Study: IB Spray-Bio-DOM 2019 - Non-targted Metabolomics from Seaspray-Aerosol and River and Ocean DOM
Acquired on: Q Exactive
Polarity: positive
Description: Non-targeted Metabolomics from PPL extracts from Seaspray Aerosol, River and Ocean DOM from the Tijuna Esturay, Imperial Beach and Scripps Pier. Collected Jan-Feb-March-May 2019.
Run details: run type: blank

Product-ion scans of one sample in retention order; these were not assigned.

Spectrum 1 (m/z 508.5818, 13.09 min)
m/z	rel_int
90.977	100
158.964	48
226.952	34
236.907	7
304.895	8
508.582	41

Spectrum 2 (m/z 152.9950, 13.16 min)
m/z	rel_int
79.997	8
88.004	17
88.952	14
89.002	100
98.007	38
100.014	27
101.011	12
111.020	8
111.968	62
112.018	61
117.960	26
129.979	28
135.970	16
140.976	10

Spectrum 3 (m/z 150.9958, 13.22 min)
m/z	rel_int
77.999	23
87.004	100
96.009	3
99.014	4
110.020	25
113.964	50
131.974	27

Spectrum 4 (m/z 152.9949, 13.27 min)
m/z	rel_int
88.004	13
88.952	22
89.002	68
97.010	6
98.007	30
100.014	19
101.011	8
111.968	100
112.018	30
117.960	16
129.979	51
135.970	9
140.976	6
152.995	8

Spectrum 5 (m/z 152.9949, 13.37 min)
m/z	rel_int
88.004	7
88.952	23
89.002	48
98.007	24
100.014	13
101.011	6
106.963	5
111.968	100
112.018	16
117.960	11
129.979	50
135.970	6
140.976	5
152.995	7

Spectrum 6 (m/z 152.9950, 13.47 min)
m/z	rel_int
88.004	6
88.953	25
89.002	37
98.007	18
100.014	10
101.011	4
106.963	5
111.968	100
112.018	8
117.960	8
129.979	55
135.970	5
140.975	4
152.995	5

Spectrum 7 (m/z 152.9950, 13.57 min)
m/z	rel_int
88.004	5
88.953	23
89.002	26
98.007	14
100.014	7
101.011	4
106.963	6
111.968	100
112.018	5
117.960	6
129.979	55
135.970	3
140.976	3
152.995	5

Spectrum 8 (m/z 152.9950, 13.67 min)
m/z	rel_int
88.004	5
88.953	25
89.002	21
95.049	7
98.007	14
100.015	5
106.963	5
107.086	4
111.969	100
117.960	5
129.979	53
135.970	3
140.975	3
152.995	4
